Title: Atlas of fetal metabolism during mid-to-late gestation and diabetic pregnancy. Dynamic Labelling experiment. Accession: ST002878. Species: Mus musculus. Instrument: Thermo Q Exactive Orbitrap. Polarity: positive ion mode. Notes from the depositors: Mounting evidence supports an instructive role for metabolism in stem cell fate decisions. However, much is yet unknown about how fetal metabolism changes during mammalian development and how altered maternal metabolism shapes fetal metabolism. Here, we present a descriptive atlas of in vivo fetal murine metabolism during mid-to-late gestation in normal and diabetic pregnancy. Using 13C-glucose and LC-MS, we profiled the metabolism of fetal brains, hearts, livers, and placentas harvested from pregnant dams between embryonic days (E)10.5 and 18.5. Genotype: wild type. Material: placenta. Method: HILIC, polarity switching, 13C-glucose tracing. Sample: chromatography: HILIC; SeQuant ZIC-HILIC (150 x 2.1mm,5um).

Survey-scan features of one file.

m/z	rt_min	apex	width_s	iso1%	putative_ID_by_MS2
118.0862	0.57	2.4e5	27	-
118.0863	0.96	2.5e5	40	-
95.0858	0.96	1.1e5	40	-	C7H11+
79.0217	1.07	3.3e5	17	-
95.0858	1.13	1.0e5	13	-
104.0708	1.24	1.6e5	23	-
114.0913	1.29	1.7e5	13	-
504.3226	1.62	3.5e6	13	32
487.2960	1.62	1.1e6	13	29
590.3592	1.62	2.9e5	13	-
118.0863	1.62	2.7e5	35	-
509.2779	1.62	1.7e5	13	-
806.5669	1.72	2.4e5	16	49
112.1143	1.72	9.9e4	19	-
282.2783	1.77	1.9e8	12	20
280.2631	1.77	3.1e7	12	21
563.5496	1.77	1.9e7	12	40
256.2629	1.77	1.2e7	9	17
284.2939	1.77	6.3e6	12	20
263.2364	1.77	4.7e6	12	19	C18H31O+
265.2521	1.77	4.7e6	12	18
561.5341	1.77	4.3e6	12	37
387.1792	1.77	1.9e6	12	23
247.2415	1.77	1.6e6	12	20
245.2259	1.77	1.2e6	12	-
782.5673	1.77	6.3e5	16	46
310.3094	1.77	6.3e5	12	20
198.1849	1.77	5.6e5	12	-
184.1693	1.77	5.1e5	12	-
404.2058	1.77	4.3e5	9	-
212.2004	1.77	4.1e5	12	-
758.5671	1.77	4.1e5	16	47	PC 34:2, C42H80NO8P [M+H]+
170.1536	1.77	3.9e5	12	-
70.5689	1.77	3.8e5	12	-
559.5186	1.77	3.6e5	15	40
226.2161	1.77	3.4e5	12	-
156.1380	1.77	3.4e5	12	-
142.1224	1.77	3.0e5	12	-
118.0651	1.77	3.0e5	12	-
135.1166	1.77	2.8e5	12	-
105.0701	1.77	2.5e5	9	-
240.2318	1.77	2.5e5	12	-
163.1478	1.77	2.3e5	12	-
149.1323	1.77	2.2e5	16	-
165.1635	1.77	1.9e5	12	-
71.0853	1.77	1.6e5	12	-
83.0850	1.77	1.6e5	12	-
808.5825	1.77	1.5e5	16	44
732.5521	1.77	1.5e5	16	47
153.0907	1.77	1.4e5	16	-	C9H13O2+
210.1848	1.77	1.4e5	12	-
196.1692	1.77	1.4e5	16	-
107.0857	1.77	1.4e5	12	-
128.1069	1.77	1.4e5	12	-
123.1168	1.77	1.4e5	22	-
72.0441	1.77	1.3e5	9	-
111.0806	1.77	1.3e5	19	-
182.1537	1.77	1.2e5	16	-
135.0803	1.77	1.2e5	12	-
177.1635	1.77	1.2e5	16	-
179.1792	1.77	1.2e5	12	-
312.3248	1.77	1.1e5	12	-
153.1271	1.77	1.1e5	12	-
121.0647	1.77	1.0e5	13	-
125.0960	1.77	1.0e5	16	-
298.2732	1.82	2.0e6	13	18
296.2575	1.82	1.9e6	13	20
228.2317	1.82	1.6e6	13	-
703.5729	1.82	1.2e6	13	37
278.2475	1.82	1.1e6	13	17
316.2838	1.82	9.2e5	13	-
200.2005	1.82	9.2e5	10	-
292.2261	1.82	5.4e5	16	21
314.2681	1.82	4.6e5	10	-
283.1170	1.82	4.3e5	13	-
113.1157	1.82	4.3e5	22	-
79.0217	1.82	3.7e5	39	-
701.5571	1.82	3.2e5	13	42
243.1826	1.82	3.1e5	13	-
810.5983	1.82	2.9e5	19	47	PC 38:4, C46H84NO8P [M+H]+
279.2313	1.82	2.7e5	13	-
760.5826	1.82	2.5e5	19	51
786.5981	1.82	2.2e5	19	49
734.5670	1.82	1.9e5	19	39
261.2210	1.82	1.7e5	13	-
281.2470	1.82	1.1e5	9	-
119.0492	1.82	1.0e5	13	-
524.3699	1.88	7.2e6	10	28
544.3384	1.88	2.1e6	10	-
522.3545	1.88	1.7e6	10	-
294.2419	1.88	9.6e5	13	19
163.1326	1.88	6.4e5	10	-
276.2317	1.88	4.7e5	13	-
312.2524	1.88	3.0e5	13	-
310.2368	1.88	2.9e5	13	-
328.2474	1.88	1.7e5	10	-
195.1377	1.88	1.7e5	13	-
288.2889	1.88	1.5e5	13	-
107.0705	1.88	1.4e5	16	-
308.2213	1.88	1.3e5	16	-
